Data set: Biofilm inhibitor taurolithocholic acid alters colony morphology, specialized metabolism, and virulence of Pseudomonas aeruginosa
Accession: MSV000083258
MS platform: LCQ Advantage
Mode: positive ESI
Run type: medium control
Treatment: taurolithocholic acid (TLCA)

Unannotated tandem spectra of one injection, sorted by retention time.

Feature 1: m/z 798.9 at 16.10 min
798.8/371
790.9/100
789.3/834
783.0/1000
767.1/61
766.4/341
758.8/584
723.2/584
704.2/468
686.7/157
682.6/914
677.1/257
671.3/338
662.4/236
661.7/244
657.3/737
649.8/145
646.8/132
643.1/234
640.8/211
639.4/304
633.1/165
587.1/206
507.0/484

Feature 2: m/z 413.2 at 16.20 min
413.0/1000
395.3/35
390.2/12
376.8/9
366.7/13
301.9/16
300.8/113
241.7/5
164.8/8

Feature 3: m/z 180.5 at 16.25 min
180.9/217
163.9/51
162.6/1000
152.4/35
148.7/115
148.0/190
133.5/55
122.7/55
119.7/125
112.4/61
104.8/269

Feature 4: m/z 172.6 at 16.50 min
172.8/372
158.5/190
155.6/135
154.4/1000
141.6/47
140.8/384
125.6/297
116.5/101
112.2/67
96.7/70
85.7/104
84.9/281

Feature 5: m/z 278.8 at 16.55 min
279.1/57
278.5/133
269.1/86
264.7/301
260.8/178
260.0/46
250.6/77
242.5/58
236.8/76
222.8/103
208.9/66
204.5/1000
203.4/48
182.8/30
166.7/979
162.8/68
160.8/57
148.7/250
138.7/92
122.5/61

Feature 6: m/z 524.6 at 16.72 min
519.8/1000
518.0/143
506.8/831
505.6/300
496.6/52
487.9/159
481.7/148
480.8/33
478.8/77
467.2/177
458.7/847
429.6/197
411.1/85
406.4/45
383.5/61
341.0/191
309.0/48
306.6/167
256.7/260

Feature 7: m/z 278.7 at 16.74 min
278.9/138
264.5/331
263.2/77
250.6/107
238.5/118
234.4/147
204.6/1000
203.5/40
166.6/334
150.2/71
148.9/385

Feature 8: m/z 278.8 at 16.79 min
279.0/97
276.0/55
264.3/93
260.7/211
253.8/54
250.9/65
242.9/48
236.1/54
232.8/288
232.1/133
225.0/168
222.7/63
216.7/130
215.5/316
204.6/780
204.0/559
201.0/45
180.5/62
166.8/382
165.2/142
162.7/38
148.9/1000
143.1/65
86.8/109

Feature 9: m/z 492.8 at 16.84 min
492.9/315
484.4/87
455.5/333
418.7/351
412.3/1000
411.0/127
404.8/131
404.2/95
398.3/871
397.6/451
396.8/206
388.5/204
384.4/106
380.7/710
379.6/221
378.3/112
374.8/337
366.6/93
361.0/111
350.7/96
300.3/267
292.8/96
286.2/215
268.7/458
266.6/125
264.8/158
240.9/193
230.5/240

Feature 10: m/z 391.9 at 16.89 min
278.6/742
260.5/197
180.7/33
166.7/464
163.0/33
148.9/1000
112.7/38

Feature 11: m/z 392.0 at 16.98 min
278.7/773
260.6/130
260.0/44
166.7/508
162.7/47
149.8/46
148.9/1000
112.6/36

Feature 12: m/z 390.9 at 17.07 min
278.7/640
260.3/173
180.6/34
166.6/494
162.7/38
148.9/1000
112.6/51

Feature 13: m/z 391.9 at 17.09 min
278.7/751
277.9/78
260.3/259
166.7/552
162.8/39
149.7/39
148.9/1000
112.4/38

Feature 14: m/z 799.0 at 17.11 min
799.0/210
789.7/399
780.9/207
780.1/796
759.6/128
758.3/213
736.6/247
710.0/91
672.4/1000
671.4/677
664.5/292
657.3/538
649.1/34
644.7/199
537.9/177
514.6/152
439.6/71
395.1/70
388.8/249
376.7/98
297.6/117

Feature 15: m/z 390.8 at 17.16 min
278.6/757
260.5/164
166.7/394
148.9/1000

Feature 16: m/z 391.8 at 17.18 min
278.7/804
260.4/334
166.6/533
148.9/1000
112.6/37

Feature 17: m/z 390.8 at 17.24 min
278.6/582
260.4/171
259.6/32
166.7/489
148.9/1000

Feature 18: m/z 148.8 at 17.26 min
148.8/335
134.5/454
133.7/54
130.6/101
129.8/121
120.8/80
116.6/1000
115.8/67
101.8/32
84.9/34
83.9/56

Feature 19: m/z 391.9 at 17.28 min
278.7/753
260.5/182
180.5/41
166.7/425
149.7/41
148.9/1000
112.7/54

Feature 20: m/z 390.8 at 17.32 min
278.6/636
260.4/213
259.2/42
166.7/488
162.9/42
148.9/1000
112.5/44

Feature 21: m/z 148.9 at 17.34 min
148.7/346
134.5/519
133.7/61
129.7/183
121.1/74
116.6/1000
116.0/69
105.7/86
105.0/44
101.9/31
72.8/63

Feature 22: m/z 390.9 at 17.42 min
278.7/770
260.5/150
259.5/31
166.7/515
148.9/1000
112.6/38

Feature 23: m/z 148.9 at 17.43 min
148.9/304
134.5/618
133.8/33
132.7/36
129.9/92
120.7/52
116.6/1000
114.3/61
104.6/56
101.7/31
90.4/54

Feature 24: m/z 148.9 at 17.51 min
148.8/245
135.7/32
134.5/552
129.7/34
120.6/36
116.5/1000
115.1/43
85.8/39

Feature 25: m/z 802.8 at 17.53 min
802.9/1000
784.8/300
774.9/388
756.7/200
748.6/239
744.0/129
742.7/305
717.9/434
709.2/416
705.1/513
653.7/285
641.9/189
594.7/44
584.4/91
578.1/199
565.0/185
516.9/122
415.8/190

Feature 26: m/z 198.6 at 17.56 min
196.7/97
184.2/270
181.3/116
180.6/392
171.4/42
166.6/1000
165.6/196
163.1/94
152.9/207
138.8/51
137.6/44
124.4/38
120.5/53
113.7/147
110.5/129
100.9/46

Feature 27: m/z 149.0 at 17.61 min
148.7/125
134.4/437
132.5/35
130.9/54
129.7/39
116.6/1000
115.3/36
107.0/79
84.7/37
80.7/31

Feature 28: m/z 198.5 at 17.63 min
198.9/41
186.6/155
184.7/541
183.7/43
180.7/490
179.8/550
166.6/1000
161.7/140
156.8/233
152.6/41
151.5/142
149.2/51
139.9/73
138.7/358
128.7/86
114.1/154
110.9/90
106.5/115
82.9/152
79.7/181

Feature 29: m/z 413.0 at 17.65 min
413.0/1000
405.4/25
394.9/21
392.0/14
376.9/5
358.8/5
345.3/10
339.4/18
324.8/5
322.0/6
301.9/19
300.9/126
289.0/7
276.7/8

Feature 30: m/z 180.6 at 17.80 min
180.6/178
166.9/120
166.0/149
165.0/31
163.6/36
162.8/1000
154.4/44
152.8/124
148.7/98
148.0/229
136.7/201
122.8/36
120.7/148
119.8/105
108.5/83
104.7/88

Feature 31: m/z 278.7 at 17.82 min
278.9/67
274.1/115
264.6/447
260.7/628
251.0/172
250.2/226
246.8/83
242.9/106
236.6/33
235.9/37
235.2/108
230.8/124
204.5/1000
202.8/135
178.5/48
166.7/263
162.8/44
162.1/92
151.0/55
148.7/291
121.9/45
112.0/132

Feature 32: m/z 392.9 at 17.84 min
357.7/31
280.7/47
279.7/707
278.7/422
278.0/39
261.6/102
260.7/158
167.6/272
166.7/490
162.9/78
151.0/36
149.9/525
148.9/1000
112.4/34

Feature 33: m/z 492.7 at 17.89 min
464.1/148
446.5/166
437.7/112
428.8/206
419.0/157
415.2/121
412.5/274
411.8/271
404.8/78
398.1/1000
396.3/178
395.2/237
393.1/88
380.7/543
379.7/272
378.8/333
362.3/68
361.7/106
355.8/89
348.7/99
335.4/66
300.5/369
286.3/315
284.5/73
280.8/70
268.6/783
250.6/82
224.4/91

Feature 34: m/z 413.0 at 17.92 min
413.0/1000
411.3/8
401.0/13
400.3/14
397.5/12
394.0/15
371.0/6
363.0/5
361.2/8
339.0/7
334.0/13
301.9/23
301.0/114
298.8/16
281.0/9
230.8/15
202.1/6

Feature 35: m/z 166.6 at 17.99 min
166.5/285
152.5/1000
151.9/97
148.9/83
134.6/888
122.5/32
120.0/176

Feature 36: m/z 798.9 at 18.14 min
789.1/169
766.0/638
757.4/42
749.5/463
742.3/134
683.6/645
677.9/267
675.5/592
673.6/289
671.5/159
667.9/585
658.7/856
656.7/207
625.9/1000
619.1/83
604.9/443
599.0/601
532.5/282
526.8/255
470.7/327
442.7/863
328.8/172

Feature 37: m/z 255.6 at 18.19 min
244.5/181
240.6/236
238.7/734
236.7/1000
228.3/105
227.0/87
219.9/109
211.8/65
210.9/70
200.7/124
196.8/50
186.8/229
184.6/86
176.9/82
156.7/66
123.0/141
112.5/375

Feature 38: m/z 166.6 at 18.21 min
166.5/477
152.5/1000
151.5/79
148.6/95
139.0/49
134.7/806
133.6/31
119.8/154

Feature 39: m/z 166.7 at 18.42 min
166.7/424
152.5/1000
148.7/62
138.8/65
134.6/538
120.7/58
119.9/127
106.9/38

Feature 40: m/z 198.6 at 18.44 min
199.0/502
185.7/51
184.4/178
180.8/1000
179.6/44
170.3/100
166.6/721
165.9/141
162.8/326
151.9/41
127.8/129
124.8/119
121.0/54
110.8/149
109.6/114
106.7/113

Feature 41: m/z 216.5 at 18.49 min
206.2/104
201.1/130
198.7/1000
197.8/900
183.3/108
181.0/262
179.8/156
174.6/57
169.7/86
162.9/128
153.1/89
142.7/100
137.7/109
110.7/92

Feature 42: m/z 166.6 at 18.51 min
166.6/347
152.5/1000
151.0/39
148.8/119
147.8/39
145.2/75
139.3/31
138.6/34
134.6/928
133.7/79
119.9/141

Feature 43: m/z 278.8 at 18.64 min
279.0/95
264.8/55
264.1/32
261.0/35
258.4/44
250.9/199
246.5/145
243.6/223
235.0/85
233.7/63
221.1/33
207.6/89
204.6/1000
203.9/395
201.6/225
196.6/107
180.9/59
166.6/498
149.6/50
148.8/455
120.9/86
94.7/39

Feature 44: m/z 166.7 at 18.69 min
166.6/365
152.5/1000
151.2/40
148.9/145
138.8/42
134.6/736
133.7/55
119.9/95

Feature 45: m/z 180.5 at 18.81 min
177.5/34
166.4/65
165.1/59
162.8/1000
161.8/70
152.4/376
148.4/92
139.1/46
136.8/160
133.6/187
122.6/207
120.7/253
119.8/84
104.9/115
86.8/87

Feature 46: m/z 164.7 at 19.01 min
164.7/300
150.5/571
148.7/48
146.6/199
145.8/259
136.7/70
132.7/1000
131.5/389
122.8/106
120.8/31
118.7/78
107.0/75
106.0/52
104.9/78
102.6/171

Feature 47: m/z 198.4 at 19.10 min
193.6/113
186.0/92
184.5/171
183.6/146
180.8/328
180.0/315
169.9/146
168.9/304
166.3/294
162.8/71
154.8/95
138.6/270
135.0/536
113.6/147
112.7/1000
111.8/142
85.5/134
80.8/83

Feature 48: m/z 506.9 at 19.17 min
507.0/561
500.8/58
496.6/146
481.9/356
478.4/211
477.4/393
474.6/323
472.7/381
471.3/143
461.0/444
460.1/490
457.4/420
450.8/502
413.6/532
407.6/1000
395.9/414
393.1/140
387.2/144
355.7/685
351.0/110
323.9/233
306.3/152
222.8/280

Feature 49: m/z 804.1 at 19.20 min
804.4/251
795.3/80
788.5/67
761.5/152
759.3/63
757.9/87
677.3/44
635.1/91
629.1/57
608.2/59
413.8/68
413.0/1000
412.0/107

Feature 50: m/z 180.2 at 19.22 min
179.9/126
173.7/87
162.7/1000
161.8/195
154.6/63
153.0/112
148.6/89
147.7/180
144.5/42
142.6/35
138.8/90
136.6/169
134.9/83
134.0/142
122.9/161
94.2/58

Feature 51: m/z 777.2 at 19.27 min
777.2/72
760.1/426
759.2/96
747.5/739
745.1/1000
731.9/139
728.3/48
691.6/115
673.4/220
668.8/824
659.6/251
626.0/164
554.7/73
506.3/372
450.7/438
418.1/206
353.8/121
